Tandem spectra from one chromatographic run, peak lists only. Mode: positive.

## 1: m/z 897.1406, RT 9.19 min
m/z 87.0425 h 96
m/z 117.0902 h 44
m/z 145.0838 h 32
m/z 200.1214 h 27
m/z 203.1286 h 100
m/z 233.1732 h 47
m/z 261.1677 h 39
m/z 319.2109 h 27
m/z 417.2416 h 28
m/z 531.3235 h 27

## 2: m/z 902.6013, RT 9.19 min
m/z 87.0432 h 27
m/z 200.1212 h 11
m/z 203.1273 h 18
m/z 233.1749 h 9
m/z 515.3261 h 12
m/z 707.4578 h 15
m/z 765.4977 h 9
m/z 884.0734 h 12
m/z 899.6170 h 10
m/z 902.6007 h 100

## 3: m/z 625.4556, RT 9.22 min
m/z 184.8926 h 7
m/z 276.0331 h 9
m/z 333.9436 h 10
m/z 351.9528 h 9
m/z 371.2416 h 8
m/z 429.2791 h 10
m/z 475.9949 h 9
m/z 540.0030 h 20
m/z 622.0275 h 100
m/z 623.0302 h 29

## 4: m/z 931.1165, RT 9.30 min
m/z 87.0425 h 19
m/z 203.1264 h 18
m/z 233.1747 h 13
m/z 261.1735 h 15
m/z 359.2111 h 10
m/z 447.2896 h 9
m/z 928.1385 h 22
m/z 928.6413 h 17
m/z 929.1517 h 12
m/z 931.1222 h 100

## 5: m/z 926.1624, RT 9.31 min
m/z 87.0435 h 92
m/z 117.0890 h 25
m/z 175.1316 h 35
m/z 203.1275 h 100
m/z 233.1748 h 34
m/z 256.1621 h 25
m/z 261.1750 h 44
m/z 319.2245 h 25
m/z 475.2894 h 32
m/z 707.4653 h 25

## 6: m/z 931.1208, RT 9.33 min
m/z 87.0433 h 25
m/z 117.0934 h 9
m/z 203.1267 h 22
m/z 229.1441 h 9
m/z 261.1729 h 9
m/z 823.5357 h 10
m/z 928.1326 h 9
m/z 928.6430 h 18
m/z 929.1522 h 14
m/z 931.1155 h 100

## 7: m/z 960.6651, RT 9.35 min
m/z 175.1348 h 19
m/z 255.1626 h 12
m/z 621.4255 h 13
m/z 630.7864 h 13
m/z 669.9584 h 13
m/z 930.6152 h 14
m/z 931.1176 h 14
m/z 957.3140 h 13
m/z 957.6725 h 16
m/z 960.6600 h 100

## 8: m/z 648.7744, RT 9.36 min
m/z 117.0904 h 100
m/z 263.1675 h 24
m/z 295.8952 h 39
m/z 302.7140 h 47
m/z 313.1952 h 30
m/z 331.2098 h 23
m/z 445.2708 h 23
m/z 447.2997 h 27
m/z 496.3371 h 25
m/z 648.7727 h 65

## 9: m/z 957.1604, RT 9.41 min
m/z 87.0446 h 48
m/z 145.0828 h 41
m/z 175.1317 h 92
m/z 203.1289 h 96
m/z 233.1762 h 78
m/z 261.1674 h 100
m/z 314.2170 h 33
m/z 319.2148 h 38
m/z 342.7526 h 37
m/z 881.5504 h 34

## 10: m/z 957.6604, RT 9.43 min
m/z 87.0447 h 100
m/z 170.0293 h 27
m/z 175.1323 h 45
m/z 203.1254 h 83
m/z 233.1719 h 35
m/z 319.2159 h 40
m/z 341.1935 h 30
m/z 429.2836 h 41
m/z 737.5067 h 31
m/z 957.6551 h 56

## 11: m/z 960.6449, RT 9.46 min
m/z 87.0426 h 43
m/z 117.0894 h 18
m/z 203.1300 h 47
m/z 204.1229 h 18
m/z 233.1752 h 16
m/z 417.2585 h 18
m/z 649.4147 h 16
m/z 957.6493 h 19
m/z 958.6768 h 18
m/z 960.6459 h 100

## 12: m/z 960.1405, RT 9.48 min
m/z 87.0415 h 26
m/z 117.0942 h 10
m/z 203.1279 h 28
m/z 261.1670 h 16
m/z 262.1698 h 12
m/z 295.9044 h 10
m/z 475.2852 h 10
m/z 957.6598 h 18
m/z 958.1693 h 17
m/z 960.1404 h 100

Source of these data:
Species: Homo sapiens
Acquired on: maXis
Study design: Skin swab metabolomics from transplant recipients on immunosuppressant therapy. Swabs were taken from face, hand and axilla at two visits (clinic ). The design supports comparing body sites within the same subjects.
Run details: material: face skin swab; extract: methanol 100%; method: reverse phase C18, ESI positive, maXis Impact HD; treatment: immunosuppressant therapy after organ transplant; clinical group: transplant recipients, chronic illness; side: Left; time: clinic visit
Dataset: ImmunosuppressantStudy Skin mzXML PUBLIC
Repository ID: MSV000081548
